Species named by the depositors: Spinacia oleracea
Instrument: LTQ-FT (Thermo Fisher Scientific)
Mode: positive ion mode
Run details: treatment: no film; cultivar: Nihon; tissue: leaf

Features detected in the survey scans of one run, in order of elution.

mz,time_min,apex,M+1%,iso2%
819.221,18.68,1.1e4,-,-
674.860,18.68,9.5e3,-,-
812.419,18.70,1.2e4,-,-
700.360,18.73,2.8e4,-,-
502.609,18.73,2.8e4,-,-
425.286,18.73,2.4e4,-,-
460.727,18.73,2.3e4,-,-
394.909,18.73,2.2e4,-,-
800.522,18.73,2.2e4,-,-
368.583,18.73,1.5e4,-,-
249.206,18.73,7.8e3,-,-
1382.073,18.76,2.8e4,-,-
502.593,18.76,2.7e4,-,-
1105.671,18.76,2.6e4,-,-
786.543,18.76,2.4e4,151,-
359.737,18.76,2.3e4,-,-
359.733,18.76,2.3e4,-,-
215.842,18.76,2.0e4,-,-
539.603,18.76,1.9e4,-,-
269.800,18.76,1.8e4,-,-
1048.627,18.76,1.8e4,153,-
215.841,18.76,1.8e4,-,-
179.869,18.76,1.6e4,-,-
767.631,18.76,1.4e4,-,-
359.741,18.76,1.2e4,-,-
1048.797,18.76,9.3e3,117,-
325.209,18.76,8.5e3,-,-
368.564,18.76,8.1e3,-,-
539.597,18.79,2.8e4,-,-
269.802,18.79,2.5e4,-,-
1048.291,18.79,2.1e4,92,-
368.578,18.79,2.0e4,-,-
345.541,18.79,2.0e4,-,-
359.729,18.79,1.9e4,-,-
1158.026,18.79,1.8e4,-,-
1157.695,18.79,1.8e4,-,-
552.883,18.79,1.8e4,-,-
215.843,18.79,1.8e4,-,-
932.812,18.79,1.7e4,-,-
425.294,18.79,1.7e4,-,-
539.583,18.79,1.7e4,-,-
1049.204,18.79,1.7e4,-,-
269.805,18.79,1.6e4,-,-
394.911,18.79,1.6e4,-,-
691.103,18.79,1.6e4,-,-
350.118,18.79,1.5e4,-,-
179.868,18.79,1.3e4,-,-
1048.440,18.79,1.3e4,258,-
154.173,18.79,1.2e4,-,-
327.711,18.79,1.2e4,-,-
215.333,18.79,1.2e4,-,-
1048.811,18.79,1.2e4,94,-
325.216,18.79,1.1e4,-,-
154.173,18.79,1.1e4,-,-
325.223,18.79,9.8e3,-,-
703.349,18.79,9.4e3,-,-
327.708,18.79,9.3e3,-,-
134.901,18.79,9.0e3,-,-
127.334,18.79,8.7e3,-,-
614.284,18.82,2.7e4,-,-
552.853,18.82,2.4e4,-,-
327.108,18.82,2.3e4,-,-
691.045,18.82,1.7e4,-,-
502.585,18.82,1.4e4,-,-
789.759,18.82,1.2e4,-,-
406.165,18.85,2.8e4,-,-
552.874,18.85,2.2e4,-,-
1086.731,18.85,2.1e4,168,-
973.468,18.85,9.3e3,-,-
634.744,18.88,2.6e4,-,-
635.345,18.88,1.4e4,-,-
1120.732,18.88,8.6e3,-,-
756.646,18.91,1.5e4,-,-
266.233,18.91,7.8e3,-,-
921.408,18.94,1.3e4,-,-
487.193,18.97,1.0e4,-,-
576.102,19.00,2.7e4,-,-
576.301,19.00,2.4e4,-,-
719.876,19.00,2.3e4,51,-
719.624,19.00,1.9e4,99,-
471.187,19.00,1.9e4,33,-
575.901,19.00,1.4e4,-,-
236.184,19.03,2.3e4,-,-
648.254,19.03,2.2e4,-,-
641.172,19.03,1.7e4,-,-
614.296,19.03,1.6e4,-,-
631.228,19.03,1.6e4,-,-
469.354,19.06,9.5e3,-,-
308.001,19.09,8.9e3,-,-
614.857,19.15,2.2e4,77,-
1123.681,19.15,1.3e4,64,-
698.377,19.18,7.8e3,-,-
598.180,19.21,2.8e4,-,-
1067.808,19.21,2.2e4,-,-
552.845,19.21,2.1e4,-,-
598.610,19.21,2.1e4,-,-
546.799,19.21,1.7e4,-,-
1068.142,19.21,1.4e4,-,-
394.892,19.21,1.4e4,-,-
655.758,19.21,1.1e4,-,-
625.331,19.21,8.4e3,-,-
811.920,19.24,2.7e4,-,-
697.878,19.24,2.5e4,102,-
598.324,19.24,2.2e4,-,-
425.264,19.24,2.1e4,-,-
598.753,19.24,2.1e4,-,-
656.159,19.24,1.9e4,-,-
655.958,19.24,1.9e4,-,-
656.358,19.24,1.9e4,-,-
782.794,19.24,1.6e4,-,-
625.189,19.24,1.5e4,-,-
697.709,19.24,1.3e4,-,-
1050.058,19.24,1.1e4,-,-
154.173,19.24,9.3e3,-,-
215.840,19.24,9.1e3,-,-
610.270,19.24,8.8e3,-,-
179.867,19.24,8.4e3,-,-
394.887,19.27,2.4e4,-,-
921.379,19.27,2.4e4,-,-
624.901,19.27,2.3e4,-,-
1105.649,19.27,2.3e4,-,-
425.259,19.27,2.2e4,-,-
460.700,19.27,2.1e4,-,-
1043.299,19.27,1.8e4,114,-
269.803,19.27,1.6e4,-,-
625.045,19.27,1.5e4,-,-
368.561,19.27,1.5e4,-,-
810.387,19.27,1.4e4,-,-
1043.443,19.27,1.4e4,-,-
694.170,19.27,1.4e4,-,-
215.843,19.27,1.3e4,-,-
394.882,19.27,1.3e4,-,-
552.827,19.27,1.3e4,-,-
1043.775,19.27,1.3e4,-,-
179.868,19.27,1.3e4,-,-
215.841,19.27,1.2e4,-,-
425.253,19.27,1.1e4,-,-
1044.109,19.27,1.0e4,-,-
502.567,19.27,1.0e4,-,-
154.173,19.27,9.7e3,-,-
368.554,19.27,9.4e3,-,-
325.200,19.27,9.0e3,-,-
578.309,19.27,8.9e3,-,-
460.692,19.27,8.7e3,-,-
359.728,19.27,8.4e3,-,-
615.406,19.27,7.4e3,-,-
1097.303,19.29,2.8e4,-,-
594.496,19.29,2.5e4,-,-
1232.141,19.29,2.1e4,-,-
691.028,19.29,1.8e4,-,-
594.897,19.29,1.7e4,-,-
359.736,19.29,1.5e4,-,-
1105.414,19.29,1.2e4,-,-
988.371,19.29,1.2e4,-,-
598.468,19.29,1.2e4,-,-
368.558,19.29,1.1e4,-,-
249.206,19.29,9.1e3,-,-
309.998,19.29,8.8e3,-,-
693.968,19.29,8.6e3,-,-
803.227,19.32,2.6e4,-,-
582.278,19.32,2.2e4,-,-
1178.443,19.32,1.7e4,-,-
594.693,19.32,1.4e4,-,-
789.742,19.32,1.3e4,-,-
541.282,19.32,1.0e4,-,-
610.213,19.32,9.8e3,-,-
614.239,19.32,8.7e3,-,-
394.898,19.35,1.1e4,-,-
469.355,19.35,1.1e4,-,-
1382.092,19.35,1.1e4,-,-
1011.435,19.35,9.3e3,-,-
833.237,19.38,2.3e4,47,-
321.155,19.38,7.7e3,-,-
563.235,19.42,1.2e4,-,-
502.577,19.42,1.1e4,-,-
381.036,19.42,8.9e3,-,-
965.395,19.45,1.1e4,-,-
988.470,19.45,9.5e3,101,-
431.155,19.45,9.4e3,-,-
921.254,19.45,7.8e3,-,-
1124.685,19.48,1.2e4,36,-
1024.382,19.51,2.6e4,117,-
552.824,19.51,8.9e3,-,-
521.203,19.54,1.6e4,-,-
1048.388,19.54,1.3e4,156,-
1006.712,19.57,2.6e4,114,-
614.271,19.57,2.3e4,-,-
691.050,19.57,2.1e4,-,-
789.766,19.57,1.7e4,-,-
1382.053,19.57,1.3e4,-,-
921.388,19.57,1.3e4,-,-
754.386,19.57,1.2e4,-,-
628.824,19.57,1.2e4,-,-
491.177,19.57,1.1e4,-,-
266.233,19.57,8.5e3,-,-
1119.730,19.60,2.5e4,43,-
350.117,19.60,2.4e4,-,-
280.082,19.60,1.8e4,-,-
302.124,19.60,1.7e4,-,-
1139.656,19.60,1.3e4,79,-
614.250,19.63,1.8e4,-,-
609.219,19.63,1.5e4,-,-
813.969,19.63,1.4e4,-,-
308.001,19.63,1.0e4,-,-
610.478,19.63,9.8e3,-,-
381.036,19.63,9.1e3,-,-
969.031,19.63,7.8e3,102,-
249.206,19.63,7.6e3,-,-
610.645,19.66,2.0e4,-,-
665.883,19.66,1.7e4,-,-
864.331,19.66,1.6e4,-,-
827.011,19.66,1.1e4,-,-
502.594,19.66,9.9e3,-,-
666.158,19.66,9.6e3,-,-
1025.378,19.66,8.5e3,-,-
179.868,19.66,7.5e3,-,-
486.219,19.69,2.0e4,-,-
666.067,19.69,1.8e4,-,-
813.858,19.69,1.5e4,-,-
732.674,19.69,1.4e4,-,-
541.282,19.69,1.3e4,-,-
800.409,19.69,1.0e4,-,-
732.374,19.69,9.0e3,-,-
791.802,19.72,2.6e4,-,-
819.221,19.72,2.0e4,-,-
792.001,19.72,1.7e4,-,-
1025.055,19.72,1.6e4,-,-
659.667,19.72,1.4e4,-,-
552.874,19.75,2.5e4,-,-
789.810,19.75,2.3e4,-,-
425.291,19.75,1.7e4,-,-
460.733,19.75,1.7e4,-,-
813.747,19.75,1.6e4,94,-
732.574,19.75,1.2e4,-,-
665.792,19.75,9.5e3,-,-
502.608,19.79,2.4e4,-,-
394.912,19.79,2.1e4,-,-
816.171,19.79,1.7e4,-,-
368.587,19.79,1.5e4,-,-
811.195,19.79,1.3e4,-,-
989.045,19.79,1.2e4,-,-
460.714,19.82,2.4e4,-,-
333.061,19.82,2.2e4,-,-
1205.024,19.82,1.4e4,-,-
325.212,19.82,1.1e4,-,-
327.708,19.82,1.0e4,-,-
223.479,19.82,9.3e3,-,-
789.756,19.85,2.7e4,-,-
552.839,19.85,2.5e4,-,-
614.248,19.85,1.9e4,-,-
425.262,19.85,1.9e4,-,-
394.881,19.85,1.6e4,-,-
502.573,19.85,1.6e4,-,-
1105.690,19.88,2.9e4,-,-
502.596,19.88,2.7e4,-,-
394.899,19.88,2.7e4,-,-
789.158,19.88,2.4e4,-,-
368.574,19.88,1.9e4,-,-
425.281,19.91,2.7e4,-,-
425.275,19.91,2.7e4,-,-
394.905,19.91,2.7e4,-,-
460.720,19.91,2.5e4,-,-
359.736,19.91,2.3e4,-,-
743.093,19.91,2.2e4,-,-
866.773,19.91,2.0e4,-,-
368.578,19.91,1.6e4,-,-
460.700,19.91,1.6e4,-,-
309.998,19.91,1.1e4,-,-
1000.747,19.91,1.1e4,134,-
325.218,19.91,9.9e3,-,-
327.712,19.91,7.4e3,-,-
394.887,19.94,2.2e4,-,-
611.288,19.94,2.0e4,-,-
502.584,19.94,2.0e4,-,-
539.593,19.94,2.0e4,-,-
215.843,19.94,1.8e4,-,-
269.802,19.94,1.8e4,-,-
269.804,19.94,1.6e4,-,-
359.732,19.94,1.5e4,-,-
539.604,19.94,1.4e4,-,-
359.741,19.94,1.2e4,-,-
179.869,19.94,1.1e4,-,-
269.798,19.94,9.7e3,-,-
551.854,19.97,8.0e3,-,-
602.574,20.00,2.7e4,67,-
803.096,20.00,2.3e4,128,-
394.903,20.00,2.0e4,-,-
1119.414,20.00,9.3e3,-,-
921.394,20.04,1.9e4,-,-
863.665,20.04,1.9e4,-,-
707.002,20.04,1.9e4,50,-
598.000,20.04,1.8e4,-,-
602.449,20.04,1.5e4,-,-
394.891,20.04,1.3e4,-,-
535.733,20.04,1.2e4,-,-
803.598,20.04,1.2e4,-,-
514.746,20.04,1.0e4,-,-
648.085,20.07,2.7e4,-,-
689.084,20.07,1.6e4,-,-
598.155,20.07,1.5e4,-,-
812.911,20.07,1.4e4,-,-
862.998,20.07,1.3e4,-,-
812.510,20.07,1.3e4,-,-
602.689,20.07,9.1e3,-,-
357.118,20.10,2.0e4,-,-
598.080,20.10,2.0e4,-,-
812.612,20.10,1.9e4,-,-
971.250,20.10,1.7e4,-,-
764.718,20.10,1.7e4,-,-
688.368,20.10,1.6e4,-,-
730.257,20.10,1.6e4,-,-
971.124,20.10,1.5e4,-,-
764.496,20.10,1.2e4,-,-
860.061,20.10,8.7e3,-,-
688.348,20.10,8.6e3,-,-
706.230,20.10,7.5e3,-,-
706.273,20.14,2.6e4,-,-
971.000,20.14,2.4e4,-,-
812.812,20.14,2.1e4,-,-
719.305,20.14,2.0e4,-,-
789.796,20.14,2.0e4,-,-
738.920,20.14,1.9e4,-,-
903.010,20.14,1.5e4,-,-
739.193,20.14,1.5e4,-,-
764.606,20.14,1.3e4,-,-
812.704,20.14,1.1e4,-,-
988.474,20.14,1.1e4,-,-
982.637,20.14,9.0e3,-,-
738.736,20.14,8.1e3,-,-
860.182,20.17,2.3e4,-,-
597.925,20.17,2.0e4,-,-
860.308,20.17,1.6e4,-,-
970.875,20.17,1.6e4,149,-
777.602,20.17,1.6e4,-,-
707.092,20.17,1.5e4,-,-
648.168,20.17,1.4e4,-,-
859.931,20.17,9.0e3,-,-
598.309,20.17,8.8e3,-,-
266.233,20.17,8.6e3,-,-
863.111,20.20,2.5e4,-,-
598.231,20.20,1.8e4,-,-
863.776,20.20,1.6e4,-,-
598.002,20.20,1.5e4,-,-
1109.569,20.20,1.4e4,-,-
381.036,20.20,9.6e3,-,-
902.787,20.20,9.5e3,-,-
694.372,20.23,2.9e4,-,-
578.979,20.23,2.3e4,-,-
1123.683,20.23,1.7e4,72,-
578.812,20.23,1.2e4,-,-
868.216,20.26,7.7e3,-,-
411.129,20.29,2.7e4,-,-
580.261,20.29,2.6e4,-,-
691.033,20.29,2.2e4,-,-
446.167,20.29,1.3e4,-,-
832.870,20.29,1.1e4,-,-
502.590,20.32,1.8e4,-,-
394.895,20.32,1.7e4,-,-
460.709,20.32,1.6e4,-,-
812.420,20.32,1.2e4,-,-
368.568,20.32,1.0e4,-,-
541.282,20.32,9.5e3,-,-
691.020,20.35,2.6e4,-,-
982.366,20.35,2.0e4,-,-
982.700,20.35,1.7e4,-,-
714.775,20.35,1.6e4,-,-
519.245,20.35,1.5e4,-,-
863.334,20.35,1.1e4,-,-
551.353,20.35,9.7e3,-,-
350.117,20.38,2.5e4,18,-
951.808,20.38,1.5e4,-,-
951.521,20.38,1.1e4,-,-
795.412,20.38,8.2e3,-,-
540.948,20.41,2.6e4,-,-
1020.243,20.41,2.6e4,-,-
595.478,20.41,2.5e4,60,-
714.072,20.41,2.3e4,-,-
893.091,20.41,2.2e4,-,-
896.133,20.41,2.1e4,-,-
614.297,20.41,2.0e4,-,-
595.645,20.41,1.8e4,-,-
1019.957,20.41,1.7e4,-,-
1020.386,20.41,1.6e4,-,-
1019.814,20.41,1.5e4,-,-
1019.669,20.41,1.2e4,45,-
713.972,20.41,1.2e4,-,-
595.226,20.41,1.1e4,148,-
549.826,20.41,1.1e4,-,-
793.190,20.41,1.0e4,-,-
1020.528,20.41,1.0e4,-,-
951.669,20.41,9.5e3,-,-
359.731,20.41,7.4e3,-,-
539.579,20.41,7.3e3,-,-
1020.100,20.44,2.8e4,-,-
649.247,20.44,2.8e4,-,-
789.798,20.44,2.1e4,-,-
236.184,20.44,2.0e4,-,-
893.217,20.44,1.9e4,-,-
921.427,20.44,1.8e4,-,-
394.906,20.44,1.6e4,-,-
